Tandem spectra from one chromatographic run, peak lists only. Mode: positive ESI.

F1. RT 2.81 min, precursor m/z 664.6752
226.1205 <999>
297.1552 <991>
347.6962 <857>
649.3124 <564>
381.6991 <489>
127.0846 <430>
348.2009 <418>
373.1883 <397>
597.3427 <397>
631.2916 <385>
155.0828 <372>
198.1203 <372>
445.7271 <343>
325.3177 <339>
525.8190 <326>
437.7069 <318>
653.8665 <313>
586.3781 <309>
477.2478 <301>
547.2900 <301>
349.1805 <297>
478.7398 <293>

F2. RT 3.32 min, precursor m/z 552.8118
279.1325 <999>
244.1191 <237>
281.1795 <228>
175.1185 <200>
403.2083 <188>
184.1243 <181>
268.1520 <174>
136.0736 <169>
84.0528 <162>
282.1789 <155>
373.1573 <155>
119.0834 <153>
219.1498 <153>
259.0731 <150>
436.9042 <150>
358.6736 <146>
379.2223 <146>
276.1339 <143>
270.1872 <141>
280.1322 <141>
365.1290 <141>
510.2814 <141>

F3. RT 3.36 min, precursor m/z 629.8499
279.1308 <999>
280.1352 <287>
447.2259 <272>
274.0897 <263>
295.6940 <260>
310.2024 <237>
406.7343 <210>
311.1825 <179>
101.0739 <172>
629.8532 <170>
539.3060 <167>
452.1855 <165>
491.2734 <165>
407.2300 <163>
228.1450 <160>
358.2104 <160>
261.1635 <158>
308.1844 <155>
358.7075 <155>
411.3161 <155>
148.0749 <151>
490.7955 <151>

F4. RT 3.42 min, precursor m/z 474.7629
279.1317 <999>
460.2560 <345>
280.1325 <243>
461.2522 <172>
363.2045 <162>
183.1470 <154>
195.1162 <153>
229.1489 <145>
432.2539 <112>
389.2052 <107>
406.2437 <107>
84.0492 <104>
196.1162 <99>
167.1174 <98>
211.1466 <98>
98.0637 <96>
335.2101 <92>
438.2890 <86>
358.1655 <84>
281.1512 <83>
264.1629 <78>
292.1664 <78>

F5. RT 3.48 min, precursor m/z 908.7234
203.1017 <999>
788.3552 <205>
147.0701 <200>
187.0938 <184>
460.6917 <173>
331.1660 <170>
484.2525 <170>
198.0892 <163>
523.3093 <160>
526.1280 <157>
904.4538 <157>
219.0667 <155>
836.0070 <152>
523.9597 <149>
680.2335 <149>
700.7043 <146>
703.2641 <146>
908.7202 <146>
852.2654 <144>
415.1910 <136>
847.4022 <136>
898.0919 <136>

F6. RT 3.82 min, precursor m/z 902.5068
902.5143 <999>
274.0764 <221>
240.1349 <156>
633.8109 <150>
639.8660 <150>
168.0671 <139>
705.6498 <135>
725.1151 <133>
803.3653 <133>
237.1316 <127>
414.1430 <119>
274.0995 <114>
484.2050 <114>
781.3945 <110>
384.2014 <108>
719.7554 <108>
850.4451 <108>
621.1973 <106>
525.2079 <104>
721.8373 <104>
686.4911 <102>
359.1707 <100>

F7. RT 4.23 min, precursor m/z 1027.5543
1027.5576 <999>
85.0471 <169>
826.6133 <146>
187.1102 <144>
206.9234 <140>
1024.3215 <138>
588.2513 <127>
881.1232 <125>
943.9949 <125>
205.0888 <123>
680.9133 <121>
237.1284 <117>
345.1851 <115>
335.1685 <113>
653.0017 <111>
907.8354 <111>
171.0750 <108>
456.8727 <108>
86.0584 <106>
256.0739 <104>
382.1582 <104>
512.1824 <98>

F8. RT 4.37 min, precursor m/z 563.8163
312.1533 <999>
173.1259 <662>
379.2390 <626>
185.0953 <622>
397.2382 <622>
449.2362 <604>
401.2467 <590>
87.0980 <514>
351.7000 <431>
302.1717 <405>
407.2327 <395>
225.1223 <322>
254.1577 <319>
397.2864 <311>
294.1417 <304>
303.1725 <297>
120.0784 <286>
339.6930 <282>
147.1402 <275>
118.0854 <268>
229.1188 <264>
284.0318 <257>

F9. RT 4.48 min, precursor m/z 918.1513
861.4487 <999>
376.1915 <793>
862.4510 <762>
586.8201 <648>
706.0455 <633>
120.9912 <610>
348.1832 <549>
218.1410 <541>
512.2632 <511>
880.4151 <503>
888.9354 <496>
204.0877 <480>
737.3871 <480>
203.1121 <473>
660.8430 <473>
387.2112 <458>
381.1523 <450>
545.8530 <442>
615.3593 <427>
632.8500 <427>
120.0811 <420>
851.4550 <412>

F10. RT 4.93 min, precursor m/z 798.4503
229.1549 <999>
458.2367 <300>
668.3562 <210>
230.1548 <194>
458.2925 <190>
704.3337 <183>
486.2349 <167>
781.0056 <157>
198.0614 <149>
373.1469 <143>
113.9657 <128>
654.3795 <128>
155.0691 <124>
170.1377 <122>
416.2170 <114>
459.2385 <114>
709.6478 <112>
678.3278 <108>
422.7354 <102>
629.8135 <102>
342.1670 <100>
441.9590 <98>

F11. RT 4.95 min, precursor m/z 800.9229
229.1552 <999>
486.2284 <203>
373.1464 <168>
650.3429 <166>
186.1326 <161>
230.1622 <159>
458.2341 <157>
142.0865 <150>
767.9054 <146>
316.1229 <142>
675.3487 <131>
626.8489 <124>
219.1346 <122>
509.2716 <121>
210.9781 <119>
787.4577 <113>
86.0972 <111>
374.1602 <111>
459.2371 <110>
538.2833 <110>
726.3254 <110>
508.2222 <108>

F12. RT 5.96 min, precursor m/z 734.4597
437.1926 <999>
438.1963 <404>
188.0904 <141>
266.1406 <141>
322.2838 <141>
499.9293 <135>
108.9355 <128>
217.0970 <128>
298.0747 <118>
697.0470 <118>
257.8775 <116>
342.9541 <116>
590.5582 <116>
152.9425 <114>
363.9331 <114>
439.2061 <114>
159.0877 <109>
460.9480 <109>
717.0966 <109>
732.3969 <109>
534.8000 <105>
86.0990 <103>

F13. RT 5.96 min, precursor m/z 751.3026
437.1911 <999>
438.1899 <528>
338.1030 <211>
144.0745 <173>
464.3045 <161>
492.1767 <149>
151.1360 <146>
333.1262 <146>
364.1531 <146>
363.1826 <144>
491.0175 <142>
217.1116 <135>
361.2673 <135>
83.9580 <127>
261.1826 <120>
332.8432 <120>
471.2482 <120>
343.1382 <118>
748.7017 <118>
305.9582 <115>
692.2634 <113>
226.1105 <110>

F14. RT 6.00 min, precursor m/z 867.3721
453.1663 <999>
454.1674 <237>
455.1689 <162>
437.1888 <75>
827.0768 <67>
380.0355 <66>
118.0832 <62>
220.1303 <61>
168.0309 <60>
147.0509 <59>
439.1299 <58>
261.9639 <54>
594.3809 <54>
751.0263 <54>
452.9817 <53>
456.1856 <53>
627.5303 <53>
178.0453 <52>
431.2134 <51>
388.1546 <50>
454.2336 <50>
829.9811 <50>

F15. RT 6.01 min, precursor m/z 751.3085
437.1917 <999>
438.1926 <134>
439.1882 <115>
328.9271 <112>
120.0898 <110>
347.3380 <107>
192.1553 <104>
574.8572 <104>
616.2967 <102>
607.3818 <101>
122.9451 <99>
295.0826 <99>
280.2652 <96>
211.0531 <92>
506.8739 <92>
635.2228 <92>
654.9742 <92>
301.0750 <91>
630.8364 <91>
687.6580 <89>
134.0152 <87>
303.1171 <87>

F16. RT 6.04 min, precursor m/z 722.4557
437.1909 <999>
438.1931 <316>
184.0719 <157>
334.8996 <96>
217.1031 <92>
335.0160 <92>
86.0973 <88>
435.1320 <84>
140.0609 <80>
265.1398 <78>
364.2560 <78>
258.0407 <77>
439.1980 <74>
440.2308 <73>
110.0714 <70>
440.5270 <70>
454.8952 <70>
207.0638 <68>
414.2161 <68>
437.2558 <68>
219.1142 <66>
578.6724 <66>

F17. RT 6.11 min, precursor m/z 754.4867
437.1930 <999>
438.1953 <333>
439.2006 <148>
519.4743 <45>
440.2042 <44>
490.2979 <44>
340.2869 <44>
186.0866 <41>
308.0030 <40>

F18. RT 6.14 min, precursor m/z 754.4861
437.1917 <999>
438.1922 <207>
490.2846 <110>
438.2375 <103>
409.0891 <95>
176.0640 <87>
79.0147 <84>
437.0493 <81>
378.0692 <78>
272.0461 <74>
742.7355 <72>
624.5258 <71>
345.1850 <69>
359.2193 <69>
120.0789 <68>
576.9895 <68>
315.9025 <67>
107.9625 <66>
356.8759 <66>
438.6507 <66>
119.9983 <63>
415.8678 <63>

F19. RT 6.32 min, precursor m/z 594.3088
311.1243 <999>
312.1241 <323>
142.9377 <213>
329.1341 <119>
337.2728 <108>
289.1449 <105>
155.0071 <73>
95.0875 <70>
313.1270 <68>
328.0947 <64>
120.9559 <63>
156.9411 <62>
176.0614 <62>
300.9198 <61>
210.1875 <58>
129.1018 <56>
178.0028 <54>
314.1153 <54>
505.2281 <54>
320.2634 <53>
160.9552 <51>
207.9940 <51>

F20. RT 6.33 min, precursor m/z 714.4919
282.2785 <999>
283.2798 <279>
300.2869 <127>
252.2654 <95>
284.2830 <85>
301.2909 <67>
437.1891 <60>
311.1245 <59>
465.0425 <55>
616.1731 <55>
85.9036 <55>
600.3423 <52>
180.0509 <50>
671.2370 <50>
311.1857 <47>
112.0531 <46>
136.0040 <44>
651.1994 <43>
303.2970 <42>
302.2938 <41>
599.2585 <41>

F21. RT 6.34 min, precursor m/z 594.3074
311.1240 <999>
142.9392 <180>
337.2662 <163>
312.1277 <144>
329.1317 <132>
290.1472 <102>
313.1220 <91>
330.1431 <72>
229.0374 <69>
158.8571 <64>
171.0983 <62>
296.8677 <62>
123.1149 <59>
264.2920 <54>
292.1598 <54>
340.9102 <53>
552.0803 <53>
164.0757 <52>
304.8846 <52>
329.0748 <52>
293.1052 <50>
291.1498 <48>

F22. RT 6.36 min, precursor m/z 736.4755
437.1934 <999>
438.1934 <225>
311.1238 <155>
599.2548 <102>
439.2024 <98>
437.2540 <97>
358.9368 <75>
162.0576 <70>
143.1216 <69>
201.1281 <68>
274.0203 <68>
175.0157 <66>
446.2358 <66>
626.4300 <66>
183.1207 <65>
551.1185 <65>
323.2697 <63>
102.0515 <62>
276.2724 <61>
197.0805 <59>
97.9211 <57>
168.0308 <56>

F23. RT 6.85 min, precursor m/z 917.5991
438.2965 <999>
480.3073 <876>
481.3041 <659>
482.2549 <491>
266.2819 <356>
439.2986 <330>
545.3367 <330>
462.2918 <304>
544.3432 <278>
132.9816 <230>
546.2803 <223>
463.3032 <220>
483.2578 <220>
492.2295 <213>
420.2874 <210>
483.3301 <204>
533.0038 <200>
743.0931 <200>
440.2885 <194>
485.2681 <194>
482.3436 <191>
764.2017 <191>

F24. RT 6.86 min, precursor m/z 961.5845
522.3545 <999>
438.2955 <800>
523.3588 <485>
339.2870 <453>
439.3007 <315>
480.3106 <293>
504.3303 <262>
529.2436 <255>
524.2832 <242>
462.3023 <213>
545.3324 <164>
440.2959 <142>
524.3494 <142>
482.2599 <128>
616.1533 <125>
104.1060 <121>
213.0882 <121>
419.2508 <119>
463.2970 <117>
825.4418 <117>
132.9816 <115>
133.1054 <115>

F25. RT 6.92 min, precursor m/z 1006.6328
522.3548 <999>
523.3599 <350>
544.3277 <216>
529.2404 <184>
524.3647 <181>
524.2911 <131>
184.0725 <130>
502.3234 <129>
480.3672 <119>
482.3728 <114>
525.3695 <110>
104.1081 <107>
339.2866 <106>
485.2332 <106>
104.1284 <102>
504.3288 <102>
480.3170 <95>
525.3015 <90>
247.0128 <86>
338.1045 <86>
484.4015 <86>
493.9247 <85>

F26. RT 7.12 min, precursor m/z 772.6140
184.0724 <999>
772.6218 <128>
125.0014 <102>
357.1558 <83>
133.0872 <73>
343.9490 <72>
176.0667 <70>
603.1124 <64>
312.0421 <63>
359.1329 <63>
303.2244 <60>
385.1566 <59>
186.0811 <57>
510.4114 <57>
187.0559 <55>
263.2493 <54>
456.8685 <54>
454.1870 <53>
162.0425 <52>
455.2044 <52>
474.3087 <52>
514.2045 <51>

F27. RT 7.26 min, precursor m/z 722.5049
184.0741 <999>
666.4912 <393>
133.0869 <229>
542.4855 <180>
291.2294 <178>
155.0963 <158>
415.2563 <154>
149.1873 <150>
351.0455 <146>
90.9769 <136>
86.1009 <132>
501.1037 <132>
121.0634 <130>
467.0933 <130>
185.0791 <126>
363.9751 <126>
273.2149 <124>
120.0768 <122>
267.2868 <120>
280.1688 <120>
89.0626 <118>
310.2293 <118>

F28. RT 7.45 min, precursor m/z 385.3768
324.3254 <999>
325.3266 <441>
135.0853 <166>
96.0769 <113>
271.9317 <113>
323.1519 <113>
95.0818 <110>
111.1191 <94>
326.3405 <91>
223.0927 <89>
109.1016 <85>
80.9437 <82>
91.0528 <82>
200.1203 <82>
99.1208 <80>
366.3608 <80>
329.2194 <78>
142.1222 <63>
327.0049 <59>
336.2395 <52>
268.8100 <45>
221.0546 <42>

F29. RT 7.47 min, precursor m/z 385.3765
324.3225 <999>
325.3234 <293>
177.0125 <129>
135.0011 <121>
95.1051 <119>
297.2931 <114>
91.0548 <104>
324.3861 <102>
82.9448 <90>
283.1248 <90>
323.8600 <83>
97.0635 <81>
272.0695 <78>
350.1301 <74>
142.9459 <72>
327.1740 <71>
109.0996 <67>
325.8557 <64>
370.1338 <62>
269.9717 <57>
324.9663 <43>

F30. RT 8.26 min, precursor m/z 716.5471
184.0728 <999>
185.0762 <133>
555.2750 <94>
200.9476 <92>
613.3338 <75>
114.1333 <74>
133.0910 <74>
219.9974 <74>
621.2957 <74>
124.9988 <73>
282.1284 <70>
318.3025 <69>
339.3007 <69>
285.1382 <67>
184.0014 <62>
528.2275 <62>
523.6003 <59>
536.3869 <59>
573.3135 <59>
286.9537 <58>
385.9329 <58>
576.5010 <57>

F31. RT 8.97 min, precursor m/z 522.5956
522.5970 <999>
270.3260 <131>
140.0681 <121>
89.0587 <99>
148.0820 <92>
259.0504 <91>
520.2669 <82>
315.0974 <81>
299.1464 <79>
269.8602 <78>
457.2762 <78>
505.9521 <77>
134.0819 <75>
339.2787 <73>
136.0109 <71>
252.0970 <71>
173.0933 <70>
402.1906 <66>
504.2276 <66>
520.5435 <64>
268.2722 <62>
184.0742 <61>

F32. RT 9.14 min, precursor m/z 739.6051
381.2954 <999>
184.0733 <521>
382.2976 <191>
385.2291 <172>
203.1773 <105>
337.1002 <99>
683.5102 <97>
299.1636 <82>
233.1351 <81>
129.0553 <79>
86.0990 <74>
164.0095 <73>
379.2916 <73>
428.1844 <73>
233.0714 <72>
326.8427 <72>
327.0944 <72>
264.8643 <71>
382.3408 <70>
571.3876 <69>
361.8049 <66>
244.2120 <65>

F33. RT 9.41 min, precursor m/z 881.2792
471.1037 <999>
473.1021 <839>
184.0721 <377>
305.9801 <377>
474.0986 <287>
472.1063 <260>
286.0309 <204>
605.5341 <172>
306.9780 <155>
710.5003 <147>
307.9784 <141>
327.2060 <139>
501.8603 <139>
771.4954 <131>
304.1805 <129>
118.0875 <125>
176.0614 <117>
471.1663 <115>
476.1113 <115>
531.3073 <113>
818.5856 <113>
130.0771 <109>

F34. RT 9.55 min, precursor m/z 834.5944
492.4765 <999>
236.2353 <643>
184.0720 <459>
264.2710 <356>
474.4651 <272>
493.4767 <190>
776.5980 <172>
265.2704 <139>
462.4653 <118>
492.5413 <117>
225.2415 <116>
494.4827 <115>
224.2367 <111>
817.5759 <111>
831.6027 <104>
254.2491 <101>
831.5624 <100>
228.2469 <99>
475.4596 <98>
477.5023 <94>
652.6135 <93>
155.1456 <92>

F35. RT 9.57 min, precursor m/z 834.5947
492.4758 <999>
184.0723 <415>
830.5579 <322>
236.2385 <313>
493.4808 <313>
474.4643 <232>
264.2688 <221>
816.5723 <196>
647.5079 <188>
146.9826 <171>
492.5548 <162>
771.4865 <162>
282.2743 <145>
776.5938 <129>
831.5739 <129>
772.4961 <118>
831.6746 <115>
834.5988 <115>
315.1826 <112>
817.5873 <112>
511.0769 <110>
649.5016 <109>

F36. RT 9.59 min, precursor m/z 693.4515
693.4568 <999>
329.2428 <299>
211.0951 <287>
282.2759 <243>
184.0718 <231>
293.1331 <170>
327.1707 <159>
360.8195 <159>
438.2065 <159>
238.1862 <154>
691.5196 <152>
387.1926 <149>
506.3459 <149>
216.9364 <147>
505.3452 <147>
690.2789 <147>
285.9015 <145>
255.0829 <138>
336.3239 <138>
273.8926 <135>
214.1434 <131>
249.1175 <131>

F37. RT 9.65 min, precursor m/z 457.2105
246.0999 <999>
219.0930 <319>
247.1063 <292>
184.8913 <166>
129.0476 <135>
129.1086 <131>
170.0784 <124>
342.1485 <121>
352.1556 <104>
147.0581 <102>
160.0757 <102>
250.9685 <102>
220.0831 <100>
286.3145 <100>
147.1136 <98>
307.1243 <98>
244.1003 <97>
350.1297 <97>
247.1504 <95>
150.0675 <93>
103.0581 <86>
202.0907 <86>

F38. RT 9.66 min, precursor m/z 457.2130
246.1024 <999>
247.1090 <260>
184.8861 <165>
174.9371 <156>
219.0936 <142>
152.0050 <123>
171.0759 <113>
338.1051 <113>
221.0873 <106>
244.8528 <105>
129.0342 <103>
167.0765 <101>
182.0546 <101>
196.0889 <99>
206.0782 <99>
244.0815 <99>
255.0541 <99>
71.0787 <98>
343.1277 <96>
220.0982 <94>
325.1922 <94>
310.1385 <93>

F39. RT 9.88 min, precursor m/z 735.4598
733.5402 <999>
184.0727 <872>
593.3345 <165>
195.1060 <143>
325.8374 <143>
405.2155 <137>
302.8091 <131>
411.6545 <129>
215.9971 <127>
441.7791 <127>
586.2136 <127>
322.1946 <125>
337.2279 <125>
709.5256 <123>
577.3303 <121>
421.2107 <117>
119.0833 <115>
283.8374 <115>
372.7310 <113>
109.1016 <111>
147.0774 <111>
249.8957 <111>

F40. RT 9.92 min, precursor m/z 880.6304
556.5298 <999>
538.5140 <640>
539.5286 <429>
557.5309 <330>
184.0715 <227>
300.2874 <160>
176.0653 <135>
577.5293 <122>
877.6818 <122>
558.5463 <111>
540.5262 <109>
305.9827 <91>
410.4977 <90>
603.5350 <88>
542.7734 <83>
791.4507 <81>
754.5306 <80>
808.5492 <80>
460.1460 <78>
479.1785 <78>
810.4496 <76>
86.0935 <75>

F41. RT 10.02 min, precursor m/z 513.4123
513.4114 <999>
492.5501 <123>
510.5613 <99>
184.8880 <63>
131.0677 <59>
115.0400 <55>
216.9190 <55>
283.3155 <54>
509.5589 <53>
357.6880 <48>
511.5633 <47>
93.0708 <46>
207.0810 <46>
212.1493 <45>
147.0077 <44>
269.2483 <44>
356.1332 <44>
161.0219 <43>
217.1060 <43>
135.0045 <42>
504.4784 <42>
482.2825 <41>

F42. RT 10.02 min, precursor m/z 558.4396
558.4423 <999>
195.9633 <157>
361.2309 <155>
353.8597 <148>
332.9452 <144>
184.8889 <141>
139.0980 <139>
255.0540 <139>
352.7985 <137>
322.0273 <132>
429.2841 <132>
208.9073 <123>
165.0195 <116>
346.7755 <116>
355.2934 <116>
177.0865 <112>
250.8837 <112>
320.1216 <112>
161.0393 <109>
220.1011 <109>
221.0458 <109>
303.7580 <109>

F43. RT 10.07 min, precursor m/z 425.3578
425.3611 <999>
101.0599 <136>
283.0209 <135>
82.9429 <127>
237.7932 <124>
111.0852 <113>
162.0476 <111>
297.2243 <111>
156.1428 <109>
133.0276 <108>
129.0928 <106>
259.1050 <104>
375.2453 <104>
185.8886 <99>
156.1230 <97>
209.0652 <97>
162.9903 <91>
242.8441 <91>
184.8892 <86>
97.0614 <84>
213.1144 <79>
291.0974 <77>

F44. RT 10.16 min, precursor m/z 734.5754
184.0735 <999>
554.5223 <190>
282.2795 <161>
732.5676 <154>
227.2002 <126>
265.2563 <105>
300.2890 <83>
258.0088 <75>
341.1604 <75>
124.9993 <74>
264.2924 <74>
556.5401 <74>
111.1209 <72>
190.9203 <72>
232.0713 <70>
334.8487 <70>
226.9456 <68>
423.9586 <68>
147.0125 <67>
185.0764 <66>
216.9216 <65>
251.1010 <65>

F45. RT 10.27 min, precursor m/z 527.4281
527.4291 <999>
524.6060 <67>
142.9350 <23>
145.9326 <19>
201.0527 <17>
152.0078 <17>
90.9753 <16>
300.3245 <16>
525.5998 <15>
451.3754 <15>
177.1123 <15>
250.8685 <15>
368.3889 <15>
140.9071 <15>
456.7637 <15>
417.0296 <14>
175.0400 <14>
485.1298 <14>
502.9402 <14>
116.0596 <14>
148.0124 <14>
203.1695 <14>

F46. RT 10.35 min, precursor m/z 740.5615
740.5638 <999>
164.9190 <196>
184.0828 <148>
560.4935 <122>
173.0934 <90>
373.2494 <89>
554.2516 <86>
332.8144 <85>
142.9386 <84>
683.5067 <82>
383.0177 <77>
574.5428 <77>
196.8686 <75>
254.1435 <73>
184.8871 <72>
597.4675 <72>
707.2560 <71>
629.1600 <69>
590.2976 <68>
455.3147 <67>
522.6415 <67>
726.7861 <67>

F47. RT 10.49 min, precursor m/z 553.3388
497.2776 <999>
550.6225 <688>
551.6289 <469>
441.2083 <441>
498.2811 <345>
142.9383 <281>
295.2596 <194>
442.2256 <156>
215.1794 <132>
365.1780 <126>
298.3488 <124>
162.9975 <117>
132.9860 <114>
342.7916 <112>
158.9621 <101>
135.0041 <100>
296.2609 <100>
410.4607 <100>
127.1439 <98>
219.0782 <94>
191.0817 <91>
310.3196 <89>

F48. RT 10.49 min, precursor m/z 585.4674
585.4654 <999>
282.2728 <198>
300.3068 <129>
299.3061 <117>
287.2532 <85>
469.3332 <83>
459.4120 <79>
105.0043 <75>
454.4318 <75>
195.1370 <74>
564.2953 <72>
253.2089 <71>
284.8190 <71>
382.8729 <70>
329.3015 <67>
444.3097 <67>
219.1723 <66>
281.2939 <66>
132.9287 <65>
416.3295 <64>
180.8891 <62>
582.4019 <61>

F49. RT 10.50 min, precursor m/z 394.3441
394.3429 <999>
134.0977 <456>
172.0850 <240>
135.0965 <137>
169.0371 <133>
184.8881 <123>
313.1978 <121>
133.0869 <117>
257.1529 <113>
250.1592 <111>
90.9767 <110>
184.0821 <110>
250.0523 <106>
323.2975 <104>
355.2623 <104>
310.3546 <102>
314.2154 <100>
197.0718 <94>
324.2637 <92>
227.1995 <90>
166.9988 <86>
200.1198 <82>

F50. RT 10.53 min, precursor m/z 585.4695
585.4702 <999>
282.2747 <100>
299.3061 <87>
281.2906 <64>
231.0669 <34>
175.0949 <34>
458.7064 <33>
255.2541 <32>
216.9303 <32>
583.8870 <32>
193.2373 <31>
162.0709 <30>
382.7535 <30>
283.2819 <29>
98.9171 <28>
117.0899 <28>
293.2043 <28>
344.0489 <28>
583.2147 <28>
190.0231 <27>
206.8951 <27>
577.3438 <27>

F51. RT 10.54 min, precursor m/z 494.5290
494.5288 <999>
147.0125 <123>
270.2831 <110>
251.0632 <109>
152.0123 <105>
135.0009 <103>
182.8978 <95>
169.0453 <93>
268.3019 <92>
429.2923 <89>
152.0712 <88>
179.0788 <86>
283.2720 <86>
365.1672 <86>
169.0841 <85>
162.9042 <81>
364.1953 <81>
371.1556 <76>
256.2581 <75>
87.9797 <73>
450.5175 <73>
230.0919 <72>

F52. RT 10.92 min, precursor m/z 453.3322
187.0363 <999>
97.1007 <120>
310.3136 <118>
134.0154 <112>
435.2731 <108>
151.0140 <106>
104.0048 <102>
158.9827 <100>
176.0643 <100>
307.9334 <98>
46.0729 <96>
111.0455 <92>
205.0435 <92>
367.2063 <92>
407.1621 <92>
184.8954 <90>
216.9187 <90>
451.4928 <84>
239.1503 <82>
250.9782 <74>
331.2209 <74>
214.2159 <72>

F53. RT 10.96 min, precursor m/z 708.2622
667.2343 <999>
669.2335 <689>
668.2361 <251>
687.2542 <185>
685.2419 <164>
708.2667 <121>
184.0743 <115>
670.2366 <111>
671.2368 <98>
652.2117 <82>
333.0648 <78>
651.1920 <78>
483.1335 <70>
549.4817 <67>
686.2489 <67>
435.1214 <66>
312.1367 <65>
653.1893 <64>
243.9356 <61>
302.0277 <61>
583.0027 <61>
269.8668 <60>

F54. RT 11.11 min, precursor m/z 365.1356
277.1061 <999>
265.1300 <984>
238.0878 <910>
161.1935 <879>
332.0861 <879>
185.1360 <865>
241.1095 <865>
124.0454 <820>
160.0310 <820>
184.8872 <820>
168.0311 <790>
176.0695 <790>
312.3304 <745>
162.0452 <731>
158.9668 <716>
243.0952 <716>
345.1743 <716>
254.1342 <686>
47.0686 <626>
363.3611 <626>
268.8785 <581>
272.1317 <522>

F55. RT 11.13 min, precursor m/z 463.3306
251.0792 <999>
184.8876 <449>
252.0834 <410>
351.2001 <375>
463.3341 <247>
239.0816 <206>
322.1707 <187>
188.0795 <169>
195.0708 <164>
422.4450 <159>
251.1206 <157>
305.8783 <154>
343.2010 <150>
352.1913 <147>
445.3253 <147>
334.2047 <145>
236.0674 <142>
240.0867 <142>
406.1955 <142>
350.1969 <140>
288.1406 <133>
351.2399 <133>

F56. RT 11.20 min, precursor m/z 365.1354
162.9980 <999>
90.9770 <603>
158.9675 <556>
309.1309 <537>
199.0615 <490>
251.0410 <490>
196.8909 <481>
251.1576 <443>
324.2463 <434>
352.0557 <434>
241.1248 <415>
291.1416 <415>
294.8575 <415>
188.0796 <396>
306.1706 <396>
231.0578 <386>
223.0868 <349>
299.3737 <311>
80.9473 <292>
289.1404 <273>

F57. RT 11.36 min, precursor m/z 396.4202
396.4202 <999>
144.1430 <225>
172.1719 <196>
244.2594 <128>
170.9637 <116>
226.9462 <112>
381.3126 <112>
162.0505 <107>
259.1184 <107>
394.2079 <105>
213.1178 <101>
109.0977 <99>
270.9627 <97>
116.1023 <95>
335.1767 <93>
69.0967 <92>
102.0899 <90>
104.0090 <88>
80.9475 <78>
244.1475 <78>
349.1902 <76>
393.2206 <76>

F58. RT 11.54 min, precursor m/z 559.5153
559.5105 <999>
216.9236 <326>
226.9472 <319>
337.1001 <181>
168.0335 <178>
278.9295 <160>
557.4088 <160>
158.9593 <155>
104.0067 <152>
200.9506 <150>
124.0896 <148>
227.9527 <148>
162.0551 <145>
175.0289 <145>
184.8898 <143>
176.9753 <141>
376.2856 <129>
190.0146 <127>
206.0893 <127>
228.0607 <124>
206.8965 <122>
219.0050 <122>

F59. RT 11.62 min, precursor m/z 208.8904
150.0656 <999>
148.0871 <366>
166.1010 <210>
165.1124 <203>
97.0730 <144>
95.0622 <142>
122.0693 <142>
167.1017 <121>
124.0888 <119>
144.0695 <119>
163.0865 <119>
149.1069 <117>
151.0600 <117>
82.9438 <113>
162.0423 <111>
106.0622 <109>
162.0777 <109>
141.0646 <105>
155.0688 <101>
117.0355 <100>
125.1013 <94>
107.0555 <90>

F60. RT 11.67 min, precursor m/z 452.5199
452.5197 <999>
168.0370 <190>
243.2823 <140>
213.9201 <136>
104.0121 <134>
90.9774 <118>
450.5447 <118>
147.0107 <112>
189.1152 <109>
368.1340 <109>
343.0996 <107>
152.0056 <103>
242.2849 <101>
176.0676 <97>
212.0373 <96>
393.2255 <96>
256.9094 <94>
269.9402 <94>
135.0027 <92>
132.9892 <90>
148.0248 <88>
108.0519 <86>

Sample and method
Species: Homo sapiens
Acquired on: maXis
Sample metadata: method: C18 reversed-phase, positive ESI, maXis qTOF; material: sputum
Dataset: Cross Sectional CF Sputum Samples
